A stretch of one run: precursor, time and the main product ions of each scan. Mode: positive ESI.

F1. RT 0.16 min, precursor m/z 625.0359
```text
mz:477.9879 ab:5,
mz:540.0056 ab:12,
mz:558.0164 ab:4,
mz:622.0287 ab:100,
mz:623.0318 ab:17
```

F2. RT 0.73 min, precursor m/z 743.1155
```text
mz:105.0682 ab:16,
mz:106.0707 ab:5,
mz:122.0954 ab:23,
mz:622.0300 ab:100,
mz:623.0273 ab:14
```

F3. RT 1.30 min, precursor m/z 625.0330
```text
mz:477.9891 ab:5,
mz:540.0051 ab:12,
mz:622.0289 ab:100,
mz:623.0317 ab:18
```

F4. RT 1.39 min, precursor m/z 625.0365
```text
mz:477.9880 ab:6,
mz:540.0051 ab:14,
mz:558.0175 ab:5,
mz:622.0286 ab:100,
mz:623.0312 ab:18
```

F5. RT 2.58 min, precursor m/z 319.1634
```text
mz:119.0594 ab:13,
mz:120.0791 ab:4,
mz:219.1105 ab:71,
mz:220.1152 ab:9,
mz:319.1634 ab:100
```

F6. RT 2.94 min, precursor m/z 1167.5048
```text
mz:100.0748 ab:13,
mz:126.0552 ab:7,
mz:190.1054 ab:100,
mz:191.1066 ab:8,
mz:200.0552 ab:6,
mz:218.0634 ab:61,
mz:286.0901 ab:17,
mz:304.1022 ab:19,
mz:328.1009 ab:8,
mz:346.1118 ab:32,
mz:347.1171 ab:11,
mz:364.1199 ab:22,
mz:552.1875 ab:7,
mz:1167.5002 ab:27
```

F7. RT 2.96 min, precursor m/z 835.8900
```text
mz:130.0491 ab:5,
mz:136.0753 ab:4,
mz:147.0743 ab:21,
mz:244.1267 ab:100,
mz:245.1310 ab:12,
mz:252.1078 ab:7,
mz:358.1623 ab:4,
mz:825.3885 ab:10,
mz:827.3793 ab:7,
mz:828.3852 ab:6,
mz:834.3184 ab:4
```

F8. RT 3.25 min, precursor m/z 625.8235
```text
mz:393.9711 ab:4,
mz:477.9893 ab:4,
mz:540.0063 ab:8,
mz:541.0099 ab:9,
mz:622.0290 ab:41,
mz:623.0317 ab:100,
mz:624.0334 ab:16
```

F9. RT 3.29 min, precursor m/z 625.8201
```text
mz:540.0052 ab:9,
mz:541.0090 ab:8,
mz:559.0202 ab:4,
mz:622.0289 ab:38,
mz:623.0317 ab:100,
mz:624.0339 ab:19
```

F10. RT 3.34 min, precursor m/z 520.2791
```text
mz:112.1106 ab:4,
mz:120.0780 ab:5,
mz:206.1158 ab:100,
mz:207.1167 ab:12,
mz:220.1302 ab:18,
mz:260.1661 ab:7,
mz:277.1882 ab:10,
mz:278.1927 ab:7,
mz:425.2416 ab:35,
mz:426.2468 ab:10,
mz:520.2806 ab:38
```

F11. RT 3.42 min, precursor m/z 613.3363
```text
mz:159.0882 ab:5,
mz:355.2301 ab:6,
mz:613.3430 ab:100
```

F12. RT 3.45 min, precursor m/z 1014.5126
```text
mz:296.1938 ab:19,
mz:367.2366 ab:12,
mz:498.3277 ab:59,
mz:499.3331 ab:18,
mz:517.1906 ab:32,
mz:696.2995 ab:12,
mz:713.3140 ab:29,
mz:714.3199 ab:16,
mz:795.3546 ab:27,
mz:812.3703 ab:29,
mz:813.3822 ab:13,
mz:866.3920 ab:16,
mz:883.4044 ab:13,
mz:1014.5114 ab:100
```

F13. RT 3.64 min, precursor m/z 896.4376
```text
mz:173.1264 ab:60,
mz:201.1224 ab:88,
mz:280.1261 ab:42,
mz:286.1029 ab:27,
mz:314.2072 ab:19,
mz:330.1626 ab:28,
mz:429.2299 ab:23,
mz:530.2834 ab:42,
mz:583.2296 ab:23,
mz:599.3091 ab:22,
mz:696.3148 ab:26,
mz:713.3411 ab:22,
mz:879.4124 ab:26,
mz:896.4353 ab:100
```

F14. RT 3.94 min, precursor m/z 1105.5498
```text
mz:141.0175 ab:11,
mz:145.0480 ab:10,
mz:163.0585 ab:28,
mz:321.0796 ab:11,
mz:421.3445 ab:66,
mz:422.3498 ab:19,
mz:439.3562 ab:100,
mz:440.3611 ab:34,
mz:457.3665 ab:18,
mz:458.3696 ab:10,
mz:518.3076 ab:15,
mz:571.3958 ab:11,
mz:597.3783 ab:11,
mz:615.3860 ab:14
```

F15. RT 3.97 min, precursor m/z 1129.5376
```text
mz:1129.5485 ab:100
```

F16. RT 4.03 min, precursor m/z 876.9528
```text
mz:252.1321 ab:13,
mz:254.1448 ab:5,
mz:279.1327 ab:100,
mz:280.1340 ab:11,
mz:285.1352 ab:4,
mz:323.2078 ab:14,
mz:351.2009 ab:47,
mz:352.1996 ab:7,
mz:629.3312 ab:80,
mz:630.3315 ab:28,
mz:631.3363 ab:7,
mz:700.2637 ab:6,
mz:799.3463 ab:5
```

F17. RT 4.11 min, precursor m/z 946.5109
```text
mz:141.0166 ab:34,
mz:159.0265 ab:15,
mz:163.0576 ab:20,
mz:177.0375 ab:11,
mz:219.1724 ab:12,
mz:381.3141 ab:17,
mz:403.3317 ab:10,
mz:421.3449 ab:100,
mz:422.3498 ab:30,
mz:423.3525 ab:13,
mz:439.3571 ab:99,
mz:440.3599 ab:44,
mz:457.3679 ab:21,
mz:571.3934 ab:11
```

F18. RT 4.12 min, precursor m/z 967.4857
```text
mz:361.0729 ab:10,
mz:629.4013 ab:4,
mz:967.4880 ab:100
```

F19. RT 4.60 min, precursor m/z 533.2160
```text
mz:142.9368 ab:100,
mz:157.0971 ab:5,
mz:413.2658 ab:16,
mz:415.3216 ab:7,
mz:417.2346 ab:6,
mz:433.2334 ab:4,
mz:435.2516 ab:7,
mz:436.2517 ab:4,
mz:531.3357 ab:5,
mz:533.2150 ab:16
```

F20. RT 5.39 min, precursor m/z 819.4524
```text
mz:269.0638 ab:1,
mz:299.0707 ab:1,
mz:335.0250 ab:1,
mz:343.0647 ab:2,
mz:361.0716 ab:14,
mz:362.0779 ab:2,
mz:418.2180 ab:1,
mz:418.7104 ab:1,
mz:427.7227 ab:1,
mz:819.4518 ab:100
```

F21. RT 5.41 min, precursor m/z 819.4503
```text
mz:269.0613 ab:1,
mz:335.0282 ab:1,
mz:343.0710 ab:2,
mz:361.0723 ab:17,
mz:362.0740 ab:2,
mz:379.0810 ab:1,
mz:449.2546 ab:2,
mz:819.4526 ab:100
```

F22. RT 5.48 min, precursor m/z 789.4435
```text
mz:313.0501 ab:5,
mz:331.0603 ab:22,
mz:332.0734 ab:9,
mz:481.3586 ab:8,
mz:657.4071 ab:5,
mz:789.4405 ab:100
```

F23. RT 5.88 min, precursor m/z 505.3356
```text
mz:505.3332 ab:100
```

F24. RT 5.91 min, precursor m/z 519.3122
```text
mz:184.0716 ab:8,
mz:417.2858 ab:2,
mz:449.2585 ab:3,
mz:461.3071 ab:12,
mz:462.3088 ab:6,
mz:519.3142 ab:100
```

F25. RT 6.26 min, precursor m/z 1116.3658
```text
mz:495.3462 ab:24,
mz:496.3499 ab:11,
mz:644.0121 ab:100,
mz:645.0150 ab:18,
mz:646.0235 ab:5
```

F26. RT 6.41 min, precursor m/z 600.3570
```text
mz:559.3292 ab:26,
mz:560.3387 ab:7,
mz:561.3216 ab:4,
mz:565.3031 ab:5,
mz:577.3408 ab:100,
mz:578.3415 ab:36,
mz:579.3439 ab:5,
mz:595.3518 ab:23,
mz:596.3634 ab:11,
mz:597.3539 ab:4
```

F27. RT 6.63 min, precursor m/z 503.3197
```text
mz:445.3127 ab:17,
mz:446.3180 ab:5,
mz:447.3149 ab:1,
mz:460.2464 ab:1,
mz:465.3271 ab:1,
mz:501.2909 ab:5,
mz:503.3189 ab:100
```

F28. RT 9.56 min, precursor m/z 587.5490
```text
mz:342.7713 ab:5,
mz:587.5491 ab:100
```

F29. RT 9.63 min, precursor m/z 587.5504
```text
mz:558.0186 ab:2,
mz:587.5491 ab:100
```

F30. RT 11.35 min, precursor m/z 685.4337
```text
mz:519.2602 ab:3,
mz:520.2608 ab:3,
mz:559.5170 ab:3,
mz:685.4366 ab:100
```

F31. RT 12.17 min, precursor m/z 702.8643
```text
mz:90.9767 ab:10,
mz:158.9636 ab:18,
mz:226.9497 ab:100,
mz:227.9505 ab:9,
mz:280.8943 ab:4,
mz:294.9394 ab:8,
mz:362.9241 ab:12
```

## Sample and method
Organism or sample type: Mus musculus
Mass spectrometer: maXis
Study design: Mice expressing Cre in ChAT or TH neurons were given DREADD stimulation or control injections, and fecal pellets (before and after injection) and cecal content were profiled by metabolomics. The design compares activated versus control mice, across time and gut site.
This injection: material: fecal pellet; time: post-injection day 1; method: C18 UHPLC maXis positive; treatment: DREADD stimulation; genotype: ChAT-Cre; latitude and longitude as deposited: 34.15 N, 118.14 W; extract: 50% methanol
Study: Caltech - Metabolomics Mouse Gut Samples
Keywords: mouse, fecal, cecum
